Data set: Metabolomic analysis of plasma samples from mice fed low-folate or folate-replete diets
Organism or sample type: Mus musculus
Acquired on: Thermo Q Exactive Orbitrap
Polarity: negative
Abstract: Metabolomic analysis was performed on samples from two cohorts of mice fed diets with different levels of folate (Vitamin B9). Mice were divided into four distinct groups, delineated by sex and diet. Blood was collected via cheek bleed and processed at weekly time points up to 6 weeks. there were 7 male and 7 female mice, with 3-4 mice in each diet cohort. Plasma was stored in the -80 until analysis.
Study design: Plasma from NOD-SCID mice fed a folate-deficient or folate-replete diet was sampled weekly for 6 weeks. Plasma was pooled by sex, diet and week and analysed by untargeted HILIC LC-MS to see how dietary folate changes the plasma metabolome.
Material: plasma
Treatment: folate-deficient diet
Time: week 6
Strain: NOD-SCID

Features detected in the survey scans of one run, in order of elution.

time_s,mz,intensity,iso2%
1065,397.861,4.1e4,-
1065,336.890,3.6e4,-
1065,409.868,3.2e4,-
1065,303.903,3.0e4,-
1065,562.802,2.9e4,-
1065,629.908,2.6e4,-
1067,384.877,1.1e5,-
1067,417.863,8.0e4,-
1067,408.856,7.6e4,-
1067,351.891,5.4e4,-
1067,331.895,4.7e4,-
1067,640.783,4.6e4,-
1067,576.807,4.6e4,-
1067,356.886,4.5e4,-
1067,373.887,4.4e4,-
1067,495.836,4.1e4,-
1067,840.707,4.0e4,-
1067,646.788,4.0e4,-
1067,450.844,3.9e4,-
1067,214.833,3.7e4,-
1067,355.874,3.5e4,-
1067,375.870,3.2e4,-
1067,628.773,3.0e4,-
1067,503.825,2.9e4,-
1067,567.803,2.4e4,-
1068,127.898,5.7e4,-
1068,735.756,5.1e4,-
1068,746.751,5.0e4,-
1068,841.724,5.0e4,-
1068,523.822,3.8e4,-
1068,693.766,3.7e4,-
1068,799.731,3.7e4,-
1068,629.789,3.3e4,-
1068,673.772,2.9e4,-
1068,609.793,2.4e4,-
1069,143.108,2.8e5,-
1069,125.900,1.3e5,-
1069,788.741,5.6e4,-
1069,702.773,3.3e4,-
1069,682.775,2.9e4,-
1069,79.865,2.7e4,-
1069,601.802,2.6e4,-
1071,838.063,2.4e5,-
1071,767.753,1.0e5,-
1071,895.708,8.4e4,-
1071,852.718,5.9e4,-
1071,760.755,5.3e4,-
1071,124.041,4.3e4,-
1073,860.053,2.4e5,-
1073,82.975,1.6e5,-
1073,125.901,1.3e5,-
1073,772.250,1.2e5,-
1073,838.397,1.2e5,-
1073,898.712,3.9e4,-
1073,896.042,3.5e4,-
1074,80.965,2.7e5,-
1074,162.953,2.2e5,-
1074,754.089,2.1e5,-
1074,188.930,1.1e5,-
1074,654.791,8.0e4,-
1074,696.774,7.5e4,-
1074,873.717,7.4e4,-
1074,633.798,5.5e4,-
1074,140.973,5.4e4,-
1074,648.121,4.5e4,-
1074,137.036,4.1e4,-
1074,240.950,3.0e4,-
1075,895.374,1.6e5,-
1075,878.214,1.4e5,-
1075,950.693,1.3e5,-
1075,101.989,8.9e4,-
1075,838.730,8.4e4,-
1075,114.936,8.2e4,-
1076,909.039,6.8e4,-
1076,372.895,6.3e4,-
1076,261.150,6.2e4,-
1076,185.976,5.8e4,-
1076,199.001,5.3e4,-
1077,732.095,2.1e5,-
1077,105.936,1.7e5,-
1077,122.963,1.7e5,-
1077,182.989,1.4e5,-
1077,931.696,1.4e5,-
1077,719.266,1.3e5,-
1077,314.919,1.2e5,-
1077,268.919,1.1e5,-
1077,482.872,9.2e4,-
1077,102.990,6.2e4,-
1077,860.721,6.0e4,-
1077,158.989,5.4e4,-
1078,162.966,2.3e5,-
1078,190.955,2.2e5,-
1078,277.925,1.9e5,-
1078,294.887,1.4e5,-
1078,686.281,1.2e5,-
1078,163.016,1.1e5,-
1078,237.933,8.9e4,-
1078,124.002,8.1e4,-
1078,168.962,7.0e4,-
1078,356.905,5.7e4,-
1078,100.219,3.9e4,-
1080,526.829,2.4e5,-
1080,484.851,2.3e5,-
1080,767.419,1.9e5,-
1080,171.961,1.8e5,-
1080,416.900,1.7e5,-
1080,983.677,1.7e5,-
1080,256.927,1.5e5,-
1080,970.688,1.5e5,-
1080,633.297,1.2e5,-
1080,825.231,1.2e5,-
1080,266.930,1.0e5,-
1080,898.210,1.0e5,-
1080,100.002,7.6e4,-
1080,185.972,7.5e4,-
1080,79.865,5.9e4,-
1080,83.726,5.5e4,-
1080,186.972,5.2e4,-
1080,180.927,4.5e4,-
1081,134.973,1.8e5,-
1081,295.406,1.8e5,-
1081,758.759,1.6e5,-
1081,613.301,1.6e5,-
1081,343.897,1.2e5,-
1081,362.892,1.2e5,-
1081,296.920,9.2e4,-
1081,303.910,8.5e4,-
1081,138.999,4.7e4,-
1081,168.973,4.4e4,-
1081,540.820,3.8e4,-
1082,802.740,2.7e5,-
1082,376.908,2.3e5,-
1082,480.854,1.8e5,-
1082,91.639,1.2e5,-
1082,845.229,1.2e5,-
1082,931.195,8.9e4,-
1082,966.017,8.5e4,-
1082,123.003,5.8e4,-
1082,99.006,5.7e4,-
1082,103.414,4.9e4,-
1082,121.960,3.6e4,-
1083,696.774,1.4e5,-
1083,666.283,1.3e5,-
1083,508.837,1.3e5,-
1083,560.318,1.2e5,-
1083,164.978,1.2e5,-
1083,162.906,1.0e5,-
1083,860.387,1.0e5,-
1083,156.955,9.7e4,-
1083,789.742,9.0e4,-
1083,228.842,8.4e4,-
1083,898.710,8.1e4,-
1083,123.004,7.8e4,-
1083,402.884,7.2e4,-
1083,754.755,6.4e4,-
1083,246.898,6.3e4,-
1083,707.772,5.9e4,-
1083,286.891,4.4e4,-
1084,128.997,2.3e5,-
1084,908.709,2.2e5,-
1084,864.724,1.8e5,-
1084,683.444,1.3e5,-
1084,772.749,1.0e5,-
1084,838.396,8.2e4,-
1084,162.972,5.4e4,-
1084,233.925,3.4e4,-
1085,200.958,6.8e4,-
1085,306.922,6.1e4,-
1085,150.963,4.7e4,-
1086,873.384,1.8e5,-
1086,739.263,1.4e5,-
1086,825.064,8.9e4,-
1086,580.314,7.1e4,-
1086,372.894,5.6e4,-
1086,389.878,4.1e4,-
1088,792.246,1.0e5,-
1088,878.713,8.0e4,-
1088,845.730,6.7e4,-
1088,874.052,6.7e4,-
1088,654.790,6.7e4,-
1088,291.896,4.5e4,-
1088,229.022,3.7e4,-
1088,137.025,3.6e4,-
1088,136.041,2.4e4,-
1089,895.707,6.3e4,-
1089,767.752,5.9e4,-
1089,782.080,4.9e4,-
1089,825.398,4.4e4,-
1089,438.867,2.5e4,-
1090,789.409,2.8e5,-
1090,134.986,3.4e4,-
1091,143.108,2.7e5,-
1091,732.431,5.0e4,-
1091,909.038,4.5e4,-
1091,788.740,3.0e4,-
1091,103.414,2.8e4,-
1092,852.719,6.5e4,-
1092,417.862,4.3e4,-
1092,960.693,3.2e4,-
1093,836.743,9.5e4,-
